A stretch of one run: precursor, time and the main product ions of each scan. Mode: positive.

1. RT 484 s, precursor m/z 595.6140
peak(577.5718, 100) / peak(264.2684, 23) / peak(265.2718, 19) / peak(559.5634, 9) / peak(293.3017, 7) / peak(292.2997, 6) / peak(547.5640, 4) / peak(282.2799, 3) / peak(283.2813, 3)

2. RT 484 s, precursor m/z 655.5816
peak(59.0629, 100) / peak(595.3975, 35) / peak(60.0728, 14)

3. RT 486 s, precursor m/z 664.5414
peak(342.3075, 100) / peak(647.5468, 72) / peak(343.3104, 53) / peak(341.3033, 51) / peak(629.5361, 26) / peak(362.2758, 20) / peak(288.2394, 18) / peak(363.2795, 14) / peak(529.4585, 14) / peak(287.2358, 13)

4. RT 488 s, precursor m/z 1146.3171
peak(1146.3165, 100) / peak(445.1168, 12) / peak(371.1034, 12) / peak(355.0688, 11) / peak(429.0889, 10) / peak(1111.2982, 7) / peak(1111.2565, 6) / peak(503.1101, 4) / peak(577.1349, 3) / peak(341.0225, 3)

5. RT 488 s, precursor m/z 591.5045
peak(533.3463, 100) / peak(59.0627, 18) / peak(195.0358, 9) / peak(448.9936, 4) / peak(530.9878, 4)

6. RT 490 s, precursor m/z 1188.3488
peak(1188.3436, 100) / peak(667.5231, 12) / peak(837.6677, 5) / peak(1157.1357, 5) / peak(837.7024, 3) / peak(663.5712, 3) / peak(543.4769, 3) / peak(1084.3390, 2) / peak(59.0622, 2) / peak(59.0695, 1)

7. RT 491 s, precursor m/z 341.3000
peak(341.3005, 100) / peak(259.0622, 50) / peak(247.0526, 13) / peak(324.9944, 11) / peak(59.0628, 10) / peak(222.9655, 9) / peak(323.2438, 9) / peak(229.0453, 7) / peak(265.0663, 6) / peak(71.0930, 4)

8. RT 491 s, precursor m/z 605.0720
peak(217.0177, 100) / peak(411.0457, 69) / peak(605.0693, 6) / peak(235.0247, 5)

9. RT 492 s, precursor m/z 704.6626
peak(704.6595, 100) / peak(59.0631, 20) / peak(628.5927, 4) / peak(646.6071, 1) / peak(313.2638, 1) / peak(184.0685, 1)

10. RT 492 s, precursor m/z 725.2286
peak(59.0629, 100) / peak(195.0370, 39) / peak(59.0693, 27)

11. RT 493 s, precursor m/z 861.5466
peak(667.5175, 100) / peak(861.5587, 23) / peak(676.5247, 10)

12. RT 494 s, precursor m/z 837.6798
peak(837.6734, 100) / peak(778.6057, 20) / peak(652.5327, 18) / peak(654.6101, 12) / peak(651.5228, 3) / peak(643.6060, 2) / peak(834.9616, 1) / peak(696.5205, 1) / peak(733.4265, 1) / peak(835.0148, 1)

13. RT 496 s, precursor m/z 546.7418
peak(529.4617, 100) / peak(276.1729, 29) / peak(529.3738, 13) / peak(261.1490, 12) / peak(475.4057, 10) / peak(235.1703, 6) / peak(473.3884, 5) / peak(490.3953, 4) / peak(161.0975, 3) / peak(275.1610, 3)

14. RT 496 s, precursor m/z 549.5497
peak(420.3547, 100) / peak(476.4159, 84) / peak(149.0605, 71) / peak(419.3508, 50) / peak(167.0712, 43) / peak(475.4126, 32) / peak(150.0636, 31) / peak(532.4777, 27) / peak(107.0507, 27) / peak(168.0743, 16)

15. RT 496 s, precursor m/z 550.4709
peak(477.4186, 100) / peak(421.3569, 79) / peak(420.3541, 60) / peak(476.4142, 52) / peak(149.0600, 47) / peak(150.0634, 31) / peak(167.0704, 23) / peak(107.0507, 20) / peak(168.0734, 15) / peak(533.4809, 14)

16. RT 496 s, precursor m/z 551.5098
peak(478.4201, 100) / peak(551.5093, 69) / peak(422.3588, 54) / peak(421.3556, 54) / peak(477.4190, 47) / peak(149.0598, 28) / peak(150.0629, 27) / peak(420.3513, 18) / peak(151.0669, 14) / peak(107.0508, 13)

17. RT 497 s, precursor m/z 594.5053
peak(529.4571, 100) / peak(473.3984, 43) / peak(161.0957, 36) / peak(310.3144, 32) / peak(203.1058, 30) / peak(594.5055, 22) / peak(311.3133, 16) / peak(217.1569, 11) / peak(259.1666, 9) / peak(546.4564, 9)

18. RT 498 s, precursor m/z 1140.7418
peak(946.7219, 100) / peak(1140.7308, 17) / peak(1068.7335, 10) / peak(1082.7383, 9) / peak(553.4700, 4) / peak(593.6024, 3) / peak(184.0759, 3) / peak(1068.6987, 3)

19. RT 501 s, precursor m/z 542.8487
peak(367.1947, 100) / peak(542.8568, 52) / peak(535.3836, 28)

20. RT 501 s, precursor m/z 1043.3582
peak(1022.7591, 100) / peak(983.6492, 82) / peak(859.6516, 57) / peak(1021.7157, 49) / peak(1020.7424, 44) / peak(1022.7957, 36) / peak(184.0726, 27) / peak(984.7248, 21) / peak(1021.7607, 20) / peak(860.6571, 20)

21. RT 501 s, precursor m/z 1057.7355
peak(1046.7509, 100) / peak(1057.7433, 13) / peak(1009.6616, 10) / peak(885.6667, 9) / peak(999.7517, 6) / peak(184.0732, 5) / peak(1047.7556, 4)

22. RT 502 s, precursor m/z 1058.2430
peak(1046.7494, 100) / peak(1047.7544, 77) / peak(1058.2438, 16) / peak(1009.6602, 10) / peak(184.0738, 9) / peak(885.6675, 8) / peak(1010.6665, 7) / peak(886.6736, 6) / peak(999.7454, 3)

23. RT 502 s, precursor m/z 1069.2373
peak(885.6683, 100) / peak(1009.6584, 96) / peak(1069.2358, 22) / peak(1010.6632, 19) / peak(886.6733, 13) / peak(863.6853, 7)

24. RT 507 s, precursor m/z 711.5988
peak(711.5907, 100) / peak(59.0629, 18) / peak(693.6534, 15) / peak(619.5314, 8) / peak(692.6287, 3) / peak(217.0181, 2)

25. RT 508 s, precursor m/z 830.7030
peak(830.6941, 100) / peak(184.0725, 16) / peak(668.6448, 13) / peak(650.6596, 10) / peak(650.6308, 8) / peak(531.3993, 8) / peak(533.4167, 6) / peak(601.5145, 2) / peak(195.0354, 1)

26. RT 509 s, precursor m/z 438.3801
peak(239.1493, 100) / peak(421.3482, 70) / peak(438.3806, 45) / peak(133.0883, 41) / peak(89.0616, 32) / peak(256.9587, 9) / peak(151.0941, 8) / peak(149.0178, 8) / peak(119.0860, 5) / peak(195.1120, 5)

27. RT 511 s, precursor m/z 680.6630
peak(680.6623, 100) / peak(59.0634, 16) / peak(663.4506, 12) / peak(604.5994, 4) / peak(607.3851, 4) / peak(551.3248, 3) / peak(495.2623, 3) / peak(264.2678, 1) / peak(662.6419, 1) / peak(622.6089, 1)

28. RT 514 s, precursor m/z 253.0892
peak(195.0362, 100) / peak(116.9687, 76) / peak(59.0637, 41) / peak(253.0893, 12) / peak(134.9788, 7) / peak(152.9898, 3)

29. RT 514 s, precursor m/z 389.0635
peak(195.0360, 100) / peak(116.9687, 34) / peak(371.0564, 19) / peak(134.9792, 5) / peak(389.0641, 5)

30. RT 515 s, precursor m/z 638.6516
peak(603.5304, 100) / peak(339.2817, 16) / peak(59.0629, 11) / peak(339.2970, 10) / peak(311.2964, 9) / peak(195.0334, 6) / peak(523.4773, 5) / peak(339.2895, 4)

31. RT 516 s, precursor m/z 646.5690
peak(361.2711, 100) / peak(629.6012, 30) / peak(572.5298, 17) / peak(629.5269, 15) / peak(203.1839, 10) / peak(195.0353, 10) / peak(59.0635, 9) / peak(573.5510, 6) / peak(171.1200, 6) / peak(287.2357, 5)

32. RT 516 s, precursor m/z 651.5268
peak(651.5272, 100) / peak(217.0216, 14) / peak(399.0923, 10) / peak(355.0079, 4) / peak(107.0869, 1)

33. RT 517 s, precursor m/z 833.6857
peak(59.0616, 100) / peak(671.6046, 36) / peak(356.0660, 26)

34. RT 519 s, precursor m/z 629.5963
peak(629.5950, 100) / peak(556.5070, 20) / peak(594.5310, 8) / peak(490.4562, 2) / peak(123.1161, 2) / peak(195.0393, 2) / peak(556.4850, 1)

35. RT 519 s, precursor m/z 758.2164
peak(758.2153, 100) / peak(503.1065, 13) / peak(281.0511, 12) / peak(429.0869, 9) / peak(355.0689, 6) / peak(341.0151, 6) / peak(415.0364, 6) / peak(221.0835, 3) / peak(299.0645, 3) / peak(359.0249, 2)

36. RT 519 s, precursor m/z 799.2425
peak(799.2413, 100) / peak(411.0429, 56) / peak(217.0164, 29) / peak(605.0686, 13) / peak(59.0647, 7) / peak(605.1073, 4) / peak(393.0274, 2)

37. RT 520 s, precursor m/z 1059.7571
peak(1048.7688, 100) / peak(1001.7704, 57) / peak(1011.6735, 10) / peak(184.0735, 8) / peak(887.6865, 7) / peak(1000.7721, 4) / peak(1050.7704, 4)

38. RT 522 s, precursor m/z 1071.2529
peak(887.6808, 100) / peak(1011.6732, 96) / peak(1049.7675, 23) / peak(1071.2482, 21) / peak(1012.6775, 16) / peak(1048.7646, 14) / peak(888.6860, 11) / peak(1050.7719, 10) / peak(865.6967, 7)

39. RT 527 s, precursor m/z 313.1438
peak(91.0555, 100) / peak(149.0213, 98) / peak(313.1445, 35) / peak(205.0848, 35) / peak(269.0383, 26) / peak(271.9409, 15) / peak(226.9913, 13) / peak(105.0297, 10) / peak(144.9843, 9) / peak(192.9264, 8)

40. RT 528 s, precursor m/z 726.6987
peak(726.6967, 100) / peak(668.6119, 37) / peak(685.4307, 30) / peak(453.3650, 12) / peak(59.0651, 8) / peak(668.6761, 8) / peak(668.4973, 8) / peak(666.5065, 8) / peak(628.5292, 7) / peak(709.6052, 6)

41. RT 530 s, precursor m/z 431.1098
peak(237.0826, 100) / peak(195.0357, 67) / peak(116.9685, 23) / peak(431.1110, 9) / peak(134.9789, 4)

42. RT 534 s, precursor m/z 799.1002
peak(411.0439, 100) / peak(217.0176, 48) / peak(605.0713, 32) / peak(799.1005, 21)

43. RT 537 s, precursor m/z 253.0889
peak(195.0366, 100) / peak(116.9689, 79) / peak(59.0637, 41) / peak(253.0929, 11) / peak(134.9791, 6) / peak(152.9907, 4)

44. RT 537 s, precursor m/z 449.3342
peak(195.0335, 100) / peak(255.0846, 35) / peak(196.0412, 28) / peak(369.2927, 28) / peak(59.0620, 25) / peak(217.0189, 22) / peak(116.9676, 20) / peak(326.8903, 13) / peak(59.0694, 8) / peak(59.0759, 6)

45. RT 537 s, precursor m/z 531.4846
peak(531.4850, 100) / peak(237.0810, 29) / peak(195.0348, 17) / peak(295.1443, 10) / peak(279.0926, 7) / peak(123.1157, 7) / peak(337.1481, 4) / peak(116.9697, 3) / peak(473.1597, 3) / peak(295.1315, 2)

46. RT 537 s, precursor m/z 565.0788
peak(371.0531, 100) / peak(195.0357, 20) / peak(565.0775, 11) / peak(329.0055, 11) / peak(310.9936, 5) / peak(268.9490, 3)

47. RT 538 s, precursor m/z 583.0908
peak(195.0346, 100) / peak(371.0509, 76) / peak(389.0635, 46) / peak(565.0829, 27) / peak(116.9686, 7) / peak(478.9812, 4) / peak(440.9691, 4) / peak(372.8950, 4)

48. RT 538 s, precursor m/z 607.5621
peak(607.5610, 100) / peak(413.2666, 18) / peak(217.0150, 7) / peak(85.1002, 6) / peak(218.0180, 5) / peak(371.0474, 5) / peak(116.9695, 4) / peak(195.0396, 4) / peak(413.2454, 4) / peak(81.0752, 2)

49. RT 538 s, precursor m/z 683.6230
peak(683.6152, 100) / peak(410.3440, 12) / peak(384.3220, 12) / peak(665.6718, 10) / peak(665.6450, 7) / peak(409.3297, 7) / peak(578.5208, 5) / peak(545.2906, 5) / peak(59.0640, 4) / peak(195.0361, 3)

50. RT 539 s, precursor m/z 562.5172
peak(433.3660, 100) / peak(545.4533, 82) / peak(562.5134, 63) / peak(121.0641, 46) / peak(275.1599, 40) / peak(163.0792, 33) / peak(489.4223, 26) / peak(219.1031, 25) / peak(229.1511, 12) / peak(247.1678, 8)

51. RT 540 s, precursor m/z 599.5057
peak(599.5135, 100) / peak(283.2626, 17) / peak(59.0626, 8) / peak(582.5460, 7) / peak(95.0842, 6) / peak(81.0797, 4) / peak(255.2310, 2) / peak(57.0723, 2) / peak(163.1508, 2)

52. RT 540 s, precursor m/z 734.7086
peak(184.0726, 100) / peak(734.7039, 55) / peak(573.4723, 10) / peak(627.2397, 7) / peak(437.3520, 6) / peak(59.0614, 5) / peak(717.5839, 4) / peak(435.3470, 4) / peak(435.3149, 3) / peak(669.3307, 3)

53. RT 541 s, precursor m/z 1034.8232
peak(976.7654, 100) / peak(1034.8177, 18) / peak(184.0729, 6) / peak(1002.8006, 4)

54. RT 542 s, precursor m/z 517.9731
peak(517.9728, 100) / peak(123.1186, 10) / peak(481.4294, 7) / peak(81.0712, 3) / peak(227.1728, 2) / peak(133.1022, 1) / peak(57.0728, 1) / peak(222.8931, 1) / peak(453.3957, 1) / peak(57.0880, 1)

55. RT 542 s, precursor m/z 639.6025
peak(639.5956, 100) / peak(59.0637, 27) / peak(604.5319, 21) / peak(445.2437, 15) / peak(195.0415, 10) / peak(581.3870, 8) / peak(387.1038, 7) / peak(59.0738, 4) / peak(622.5325, 2) / peak(579.1143, 2)

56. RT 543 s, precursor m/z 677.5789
peak(677.5771, 100) / peak(59.0641, 28) / peak(579.5324, 19) / peak(512.9966, 4) / peak(411.0459, 4) / peak(288.2433, 2) / peak(483.2635, 1)

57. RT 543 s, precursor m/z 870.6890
peak(870.6925, 100) / peak(525.4284, 37) / peak(853.6724, 24) / peak(835.6559, 7) / peak(385.2747, 6) / peak(311.2356, 4) / peak(121.0999, 4) / peak(676.5881, 3) / peak(449.3673, 3) / peak(788.5609, 3)

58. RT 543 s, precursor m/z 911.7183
peak(911.7159, 100) / peak(59.0645, 6) / peak(894.7575, 5) / peak(726.5379, 3) / peak(614.4722, 3) / peak(853.4242, 3) / peak(725.5365, 3) / peak(523.3636, 2) / peak(878.6138, 2) / peak(853.6922, 1)

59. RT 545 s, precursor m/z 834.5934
peak(834.5919, 100) / peak(355.0677, 48) / peak(357.0678, 31) / peak(356.0684, 26) / peak(281.0530, 15) / peak(184.0745, 13) / peak(221.0850, 11) / peak(283.0492, 8) / peak(505.0992, 8) / peak(431.0868, 8)

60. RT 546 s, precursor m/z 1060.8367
peak(1002.7808, 100) / peak(1060.8350, 23) / peak(184.0735, 5)

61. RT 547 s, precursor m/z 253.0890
peak(195.0371, 100) / peak(116.9692, 76) / peak(59.0641, 42) / peak(253.0913, 10) / peak(134.9797, 6) / peak(152.9887, 3)

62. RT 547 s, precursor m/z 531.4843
peak(531.4860, 100) / peak(237.0862, 15) / peak(123.1186, 7) / peak(337.1477, 5) / peak(494.9333, 3) / peak(195.0399, 3) / peak(496.4751, 2) / peak(116.9629, 2) / peak(253.0847, 1) / peak(390.9762, 1)

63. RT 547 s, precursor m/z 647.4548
peak(647.4528, 100) / peak(453.0933, 16) / peak(259.0633, 10) / peak(217.0186, 8) / peak(441.2922, 4) / peak(347.1814, 2) / peak(291.1164, 2) / peak(411.0576, 1)

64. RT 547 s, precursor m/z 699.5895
peak(699.5897, 100) / peak(579.5302, 29) / peak(601.5124, 14) / peak(601.5297, 10) / peak(626.5901, 6) / peak(375.2968, 6) / peak(579.5569, 5) / peak(617.5745, 4) / peak(591.3511, 4) / peak(429.2869, 3)

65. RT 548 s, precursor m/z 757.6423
peak(757.6414, 100) / peak(59.0631, 10) / peak(698.4686, 7) / peak(563.4549, 4) / peak(699.5067, 4) / peak(612.8820, 4) / peak(195.0318, 2)

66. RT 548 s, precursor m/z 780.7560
peak(780.7475, 100) / peak(745.6208, 44) / peak(763.6229, 24) / peak(518.4750, 9) / peak(493.3456, 7) / peak(59.0637, 7) / peak(586.5236, 6) / peak(727.5876, 6) / peak(481.2850, 5) / peak(763.6516, 5)

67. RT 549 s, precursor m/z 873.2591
peak(873.2612, 100) / peak(59.0623, 6) / peak(664.8743, 2) / peak(812.9171, 1)

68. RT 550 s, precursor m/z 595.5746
peak(401.1863, 100) / peak(59.0630, 26) / peak(578.6064, 18) / peak(488.0518, 12) / peak(289.0683, 9) / peak(578.5917, 8) / peak(457.3531, 8) / peak(535.2279, 5) / peak(535.2540, 5) / peak(387.0012, 4)

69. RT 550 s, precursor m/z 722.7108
peak(722.7024, 100) / peak(59.0639, 15) / peak(704.6932, 13) / peak(423.3430, 12) / peak(705.5864, 12) / peak(705.4953, 9) / peak(451.3791, 8) / peak(603.5206, 8) / peak(479.4037, 6) / peak(465.3913, 5)

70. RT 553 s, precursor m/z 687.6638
peak(687.6687, 100) / peak(530.4603, 28) / peak(474.4005, 9) / peak(614.5822, 8) / peak(203.1057, 7) / peak(529.4589, 4) / peak(161.0955, 4) / peak(532.4820, 4) / peak(204.1097, 3) / peak(162.1022, 3)

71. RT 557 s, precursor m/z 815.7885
peak(815.7902, 100) / peak(755.5946, 19) / peak(756.6095, 9) / peak(640.6227, 7) / peak(774.5775, 6) / peak(674.5230, 3) / peak(757.6369, 3) / peak(695.5620, 3) / peak(764.5406, 3) / peak(742.6879, 3)

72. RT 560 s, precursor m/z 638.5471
peak(603.5347, 100) / peak(621.5589, 72) / peak(339.2916, 40) / peak(603.5505, 35) / peak(638.5502, 24) / peak(621.5131, 12)

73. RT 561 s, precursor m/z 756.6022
peak(756.6005, 100) / peak(696.5834, 34) / peak(337.2395, 19) / peak(355.2509, 6) / peak(397.3032, 2) / peak(697.4814, 2) / peak(714.5783, 2) / peak(531.4955, 1) / peak(714.5897, 1) / peak(415.3081, 1)

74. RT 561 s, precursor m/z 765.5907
peak(680.6181, 100) / peak(765.5975, 82) / peak(703.6087, 50) / peak(683.6260, 20) / peak(343.2580, 10) / peak(344.2596, 9) / peak(624.4980, 8) / peak(580.5353, 8) / peak(748.6415, 5) / peak(423.3341, 5)

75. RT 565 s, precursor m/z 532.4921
peak(532.4937, 100) / peak(123.1190, 8) / peak(495.9473, 2) / peak(81.0740, 2) / peak(530.8121, 1) / peak(195.0329, 1) / peak(238.0872, 1) / peak(515.3504, 1) / peak(495.4398, 1) / peak(237.0883, 1)

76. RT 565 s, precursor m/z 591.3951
peak(533.3482, 100) / peak(591.3979, 60) / peak(531.0013, 32) / peak(448.9978, 16) / peak(59.0634, 11) / peak(421.0410, 11) / peak(364.9070, 4) / peak(531.2160, 4) / peak(472.9481, 3) / peak(427.0087, 3)

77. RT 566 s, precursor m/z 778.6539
peak(743.6166, 100) / peak(778.6559, 90) / peak(761.6298, 35) / peak(491.3390, 21) / peak(473.3271, 17) / peak(221.0479, 14) / peak(237.0427, 12) / peak(731.5735, 7) / peak(461.2914, 5) / peak(507.3360, 5)

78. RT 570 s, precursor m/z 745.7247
peak(745.7230, 100) / peak(59.0636, 6) / peak(685.4240, 3) / peak(630.5496, 3) / peak(687.6794, 2) / peak(604.5264, 1) / peak(184.0725, 1) / peak(647.4995, 1) / peak(195.0378, 1)

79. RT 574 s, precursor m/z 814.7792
peak(797.6296, 100) / peak(197.0810, 78) / peak(198.0843, 33) / peak(814.7775, 19) / peak(779.6202, 12) / peak(199.0868, 8) / peak(237.1127, 7) / peak(149.1328, 5) / peak(715.5535, 5) / peak(238.1153, 4)

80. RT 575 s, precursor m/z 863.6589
peak(863.6603, 100) / peak(69.0470, 14) / peak(744.6187, 2) / peak(781.6302, 1) / peak(217.0181, 1) / peak(411.0504, 1) / peak(590.4802, 1) / peak(669.6407, 1) / peak(339.2868, 1) / peak(577.5059, 1)

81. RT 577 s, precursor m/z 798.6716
peak(781.6506, 100) / peak(511.3593, 85) / peak(227.0541, 69) / peak(411.0454, 44) / peak(755.5001, 32) / peak(259.0807, 31) / peak(716.6883, 27) / peak(739.4775, 22) / peak(217.0170, 21) / peak(197.0807, 18)

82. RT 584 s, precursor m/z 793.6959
peak(793.6954, 100) / peak(652.5327, 25) / peak(735.5696, 11) / peak(59.0636, 10) / peak(521.4407, 3) / peak(184.0730, 3) / peak(652.4736, 1) / peak(522.4531, 1) / peak(554.0117, 1) / peak(547.4539, 1)

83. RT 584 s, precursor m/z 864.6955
peak(864.7009, 100) / peak(806.5715, 31) / peak(519.4395, 24) / peak(623.4988, 20) / peak(591.4926, 15) / peak(782.5690, 13) / peak(551.5016, 11) / peak(847.6829, 7) / peak(679.5873, 5) / peak(577.5081, 4)

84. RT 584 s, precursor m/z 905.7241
peak(845.5128, 100) / peak(59.0628, 41) / peak(546.5099, 41) / peak(847.8289, 36) / peak(763.5405, 35) / peak(823.6636, 29) / peak(711.6730, 27) / peak(628.5480, 25) / peak(531.4841, 23) / peak(888.5644, 22)

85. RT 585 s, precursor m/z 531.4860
peak(531.4864, 100) / peak(494.9425, 6) / peak(123.1179, 4) / peak(237.0813, 2) / peak(195.0373, 1) / peak(295.1309, 1) / peak(529.7761, 1) / peak(81.0715, 1)

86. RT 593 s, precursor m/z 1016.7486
peak(671.5015, 100) / peak(822.6620, 45) / peak(842.8020, 43) / peak(999.7236, 34) / peak(938.5984, 34) / peak(695.5009, 33) / peak(934.7006, 15) / peak(695.4684, 10) / peak(673.5483, 10) / peak(385.2704, 10)

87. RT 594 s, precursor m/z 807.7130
peak(807.7092, 100) / peak(59.0633, 11) / peak(184.0726, 2) / peak(772.6302, 2) / peak(703.6070, 2) / peak(548.4735, 2) / peak(535.4584, 1) / peak(534.4478, 1) / peak(613.6540, 1)

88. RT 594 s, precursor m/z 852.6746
peak(817.6523, 100) / peak(195.0346, 89) / peak(579.5118, 61) / peak(835.6789, 55) / peak(819.6605, 46) / peak(819.6270, 36) / peak(551.5053, 30) / peak(817.6154, 27) / peak(841.8088, 18) / peak(116.9707, 14)

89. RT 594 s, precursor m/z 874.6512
peak(680.6267, 100) / peak(874.6447, 41) / peak(689.6349, 7) / peak(545.4996, 6) / peak(570.4712, 5) / peak(217.0191, 4)

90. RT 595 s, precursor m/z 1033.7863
peak(1033.7870, 100) / peak(797.6473, 8) / peak(797.7851, 7) / peak(984.7678, 6) / peak(956.5419, 5) / peak(938.5641, 5) / peak(839.8091, 5) / peak(59.0645, 5) / peak(839.7791, 4) / peak(938.5339, 3)

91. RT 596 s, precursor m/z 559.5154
peak(559.5160, 100) / peak(365.1276, 11) / peak(522.9702, 10) / peak(123.1155, 10) / peak(454.9978, 6) / peak(81.0708, 3) / peak(365.1503, 2)

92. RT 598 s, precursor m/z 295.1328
peak(237.0830, 100) / peak(195.0360, 98) / peak(116.9682, 55) / peak(134.9798, 8) / peak(295.1365, 3)

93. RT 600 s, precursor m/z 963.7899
peak(963.7849, 100) / peak(769.7484, 53) / peak(769.6948, 3) / peak(100.1133, 2) / peak(545.9871, 2) / peak(946.7682, 2) / peak(59.0623, 2)

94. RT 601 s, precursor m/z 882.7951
peak(865.6911, 100) / peak(197.0809, 78) / peak(198.0840, 35) / peak(847.6720, 14) / peak(199.0857, 7) / peak(237.1124, 7) / peak(783.6108, 7) / peak(149.1334, 7) / peak(833.6617, 6) / peak(163.1465, 5)

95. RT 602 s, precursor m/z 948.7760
peak(948.7821, 100) / peak(603.5361, 13) / peak(888.6063, 11) / peak(493.3868, 9) / peak(792.6522, 8) / peak(931.7217, 4) / peak(795.6803, 3) / peak(763.6669, 3) / peak(888.6841, 3) / peak(679.5624, 3)

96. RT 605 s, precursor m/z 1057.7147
peak(1057.7145, 100) / peak(195.0367, 72) / peak(975.7415, 27) / peak(979.6531, 15) / peak(899.7258, 7) / peak(973.7014, 7) / peak(863.7083, 6) / peak(116.9668, 5) / peak(997.6376, 5) / peak(979.6159, 5)

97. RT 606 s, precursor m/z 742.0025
peak(742.0056, 100) / peak(577.8487, 32) / peak(659.9255, 12) / peak(706.6730, 12) / peak(668.6356, 11) / peak(668.6109, 5) / peak(659.9482, 5) / peak(467.3712, 4) / peak(706.6365, 4) / peak(723.6994, 3)

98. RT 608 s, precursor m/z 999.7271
peak(999.7362, 100) / peak(559.5244, 5) / peak(560.0182, 4) / peak(559.5010, 3) / peak(652.5075, 3) / peak(196.0354, 3) / peak(560.5256, 3) / peak(195.0375, 3) / peak(892.4911, 1) / peak(745.4559, 1)

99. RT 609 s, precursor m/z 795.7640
peak(524.4715, 100) / peak(522.4570, 99) / peak(550.4879, 95) / peak(523.4685, 50) / peak(521.4537, 47) / peak(549.4813, 41) / peak(496.4415, 26) / peak(578.5200, 23) / peak(536.4727, 19) / peak(552.5073, 16)

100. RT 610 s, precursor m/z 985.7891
peak(985.7885, 100) / peak(195.0354, 6) / peak(925.7119, 4) / peak(59.0638, 4) / peak(843.9731, 3) / peak(827.6973, 3) / peak(968.8070, 3) / peak(925.6777, 3) / peak(903.7427, 3) / peak(863.5543, 3)

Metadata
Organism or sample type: Mus musculus
Genotype: db/db diabetic
Health: diabetic
Material: Retina
Method: positive ion mode
Title: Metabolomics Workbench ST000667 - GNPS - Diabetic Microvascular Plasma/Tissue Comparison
